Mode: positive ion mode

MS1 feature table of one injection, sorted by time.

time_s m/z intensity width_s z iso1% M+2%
43 788.772 5.1e1 2 - - -
43 685.789 4.9e1 2 - - -
43 793.767 4.8e1 3 - - -
43 743.792 4.7e1 2 - - -
43 222.909 4.5e1 4 - - -
43 230.889 4.5e1 3 - - -
43 286.922 4.4e1 3 - - -
43 462.835 4.2e1 3 - - -
43 809.755 4.1e1 3 - - -
43 156.017 3.8e1 2 - - -
43 564.823 3.4e1 3 - - -
44 344.868 1.3e2 3 - - -
44 415.872 1.1e2 3 - - -
44 430.870 1.1e2 3 - - -
44 110.265 1.1e2 3 - - -
44 512.871 9.5e1 3 - - -
44 110.313 9.5e1 3 - - -
44 466.859 8.6e1 4 - - -
44 680.798 8.0e1 3 - - -
44 401.894 7.4e1 3 - - -
44 660.815 7.4e1 3 - - -
44 916.734 6.9e1 3 1 84 67
44 269.947 6.7e1 4 - - -
44 514.871 6.4e1 4 - - -
44 132.998 6.3e1 3 - - -
44 679.805 5.8e1 3 - - -
44 484.857 5.3e1 3 - - -
44 696.787 5.2e1 3 - - -
44 115.991 5.1e1 4 - - -
44 482.828 4.9e1 4 - - -
44 736.780 4.9e1 3 2 62 -
44 757.786 4.0e1 3 - - -
44 102.028 3.8e1 5 - - -
44 562.837 3.7e1 4 - - -
44 931.712 3.6e1 3 - - -
44 607.823 3.6e1 4 - - -
44 844.760 3.4e1 3 - - -
44 786.786 8.0e1 4 - - -
44 445.859 6.9e1 4 - - -
44 238.884 6.8e1 4 - - -
44 771.805 5.8e1 3 - - -
44 129.026 4.9e1 3 - - -
44 141.963 3.5e1 3 - - -
45 132.134 5.6e1 3 - - -
49 222.028 8.1e1 2 - - -
50 101.070 1.3e2 3 - - -
50 147.371 9.8e1 2 - - -
50 477.157 5.9e1 2 - - -
50 642.955 5.3e1 5 - - -
50 515.112 4.9e1 3 - - -
51 105.112 1.1e2 4 - - -
52 102.055 8.2e1 4 - - -
53 219.025 1.2e2 4 - - -
53 301.039 1.0e2 4 - - -
53 338.994 4.5e1 4 - - -
54 304.150 4.5e1 3 - - -
54 379.053 3.9e1 4 - - -
55 323.069 9.1e1 2 - - -
56 476.157 1.2e2 3 - - -
56 163.059 1.2e2 4 - - -
56 448.152 1.2e2 3 - - -
56 261.034 1.2e2 3 - - -
56 652.215 1.2e2 3 - - -
56 885.213 1.1e2 3 - - -
56 177.041 1.1e2 3 - - -
56 279.046 1.1e2 3 - - -
56 610.184 8.5e1 2 - - -
56 289.088 7.7e1 3 - - -
56 738.124 7.2e1 3 - - -
56 444.102 6.2e1 3 - - -
56 271.074 5.6e1 3 - - -
56 282.053 5.5e1 3 - - -
56 1047.250 4.7e1 2 - - -
56 337.081 4.7e1 4 - - -
56 462.173 4.5e1 4 - - -
56 106.051 4.1e1 5 - - -
56 256.082 1.1e2 2 - - -
56 637.207 9.2e1 3 - - -
56 837.105 9.0e1 2 - - -
56 454.135 9.0e1 3 - - -
56 683.123 9.0e1 4 - - -
56 124.040 8.6e1 3 - - -
56 1006.182 6.6e1 3 - - -
56 740.128 6.5e1 3 - - -
56 351.066 6.2e1 3 - - -
56 791.223 5.3e1 2 - - -
56 541.107 4.7e1 3 - - -
56 115.037 3.7e1 5 - - -
57 365.092 1.3e2 4 - - -
57 492.088 3.6e1 3 - - -
57 702.049 3.5e1 4 - - -
58 332.128 4.9e1 7 - - -
58 185.033 3.7e1 3 - - -
59 460.190 7.9e1 4 - - -
59 397.033 4.2e1 8 - - -
60 435.943 6.6e1 8 - - -
61 544.052 6.2e1 7 - - -
61 756.054 4.5e1 4 - - -
61 495.001 4.0e1 5 - - -
62 318.035 1.2e2 23 - - -
62 230.989 5.4e1 6 - - -
62 275.987 4.4e1 7 - - -
69 705.060 4.9e1 7 - - -
69 158.960 4.4e1 5 - - -
70 310.084 9.6e1 10 - - -
70 705.050 5.7e1 9 - - -
72 332.992 6.2e1 11 - - -
73 177.038 7.2e1 4 - - -
73 141.017 6.8e1 5 - - -
74 124.038 4.9e1 5 - - -
74 229.954 4.5e1 5 - - -
74 332.989 7.6e1 6 - - -
74 256.080 5.7e1 3 - - -
77 118.943 3.6e1 7 - - -
78 162.077 8.1e1 2 - - -
78 348.059 4.9e1 4 - - -
79 277.028 6.5e1 5 - - -
79 307.071 4.2e1 3 - - -
79 272.105 3.6e1 3 - - -
80 333.997 8.6e1 22 - - -
80 304.039 3.8e1 17 - - -
81 169.035 3.4e1 3 - - -
81 332.991 8.3e1 4 - - -
85 277.028 4.0e1 3 - - -
85 104.053 3.4e1 5 - - -
86 150.057 1.1e2 6 - - -
86 721.024 4.1e1 6 - - -
87 975.169 7.1e1 6 1 83 36
87 133.032 7.0e1 5 - - -
87 360.998 4.7e1 4 - - -
87 615.156 7.7e1 7 - - -
87 705.057 6.7e1 9 - - -
87 668.067 3.9e1 3 - - -
88 233.057 1.2e2 7 - - -
88 340.075 1.1e2 7 - - -
88 162.022 9.2e1 8 - - -
88 251.065 7.1e1 7 - - -
88 308.513 6.7e1 4 - - -
88 332.126 6.0e1 7 - - -
88 362.004 3.9e1 8 - - -
88 308.589 3.8e1 4 - - -
88 974.170 1.4e2 6 - - -
89 664.092 1.0e2 6 1 27 -
89 158.002 3.9e1 20 - - -
89 482.094 1.1e2 8 - - -
90 175.118 3.4e1 14 - - -
92 158.961 7.3e1 21 - - -
92 130.967 4.5e1 15 - - -
94 318.037 1.3e2 4 1 14 -
94 436.125 6.3e1 8 - - -
95 412.948 3.4e1 7 - - -
96 413.951 8.3e1 11 - - -
96 663.061 5.0e1 5 - - -
96 287.968 5.3e1 6 - - -
96 397.979 5.2e1 11 - - -
96 334.996 4.8e1 11 - - -
97 575.995 4.4e1 9 - - -
97 677.053 3.9e1 6 - - -
97 454.975 3.4e1 5 - - -
97 693.015 6.7e1 7 - - -
97 360.035 6.5e1 8 - - -
97 415.948 3.8e1 7 - - -
98 397.986 3.8e1 4 - - -
100 228.008 3.8e1 7 - - -
101 211.963 8.1e1 7 - - -
101 228.966 9.0e1 7 - - -
101 256.960 5.1e1 4 - - -
101 229.971 4.1e1 7 - - -
103 436.131 7.3e1 11 - - -
104 436.123 7.9e1 8 - - -
104 186.959 3.9e1 7 - - -
104 332.129 4.4e1 3 - - -
107 286.089 5.3e1 4 - - -
110 173.138 6.6e1 3 - - -
112 136.075 7.9e1 3 - - -
113 613.144 8.1e1 3 1 20 -
113 241.154 5.8e1 5 - - -
113 164.111 4.4e1 4 - - -
113 308.080 5.1e1 7 - - -
113 484.106 4.8e1 3 1 18 -
114 113.023 7.7e1 4 - - -
115 364.107 5.5e1 9 - - -
116 128.951 5.4e1 31 - - -
116 130.008 3.6e1 21 - - -
116 130.966 6.9e1 8 - - -
117 414.153 1.2e2 4 - - -
118 286.087 8.3e1 2 - - -
120 138.092 7.4e1 4 - - -
121 412.150 1.2e2 2 1 30 -
121 613.178 4.4e1 7 - - -
121 241.153 3.9e1 7 - - -
121 143.033 7.6e1 3 - - -
121 305.081 6.0e1 3 - - -
122 116.071 4.3e1 2 - - -
122 113.023 3.4e1 5 - - -
122 164.075 4.4e1 3 - - -
123 286.087 5.8e1 3 - - -
124 392.101 7.6e1 3 - - -
125 613.179 6.6e1 8 - - -
126 158.003 9.5e1 21 - - -
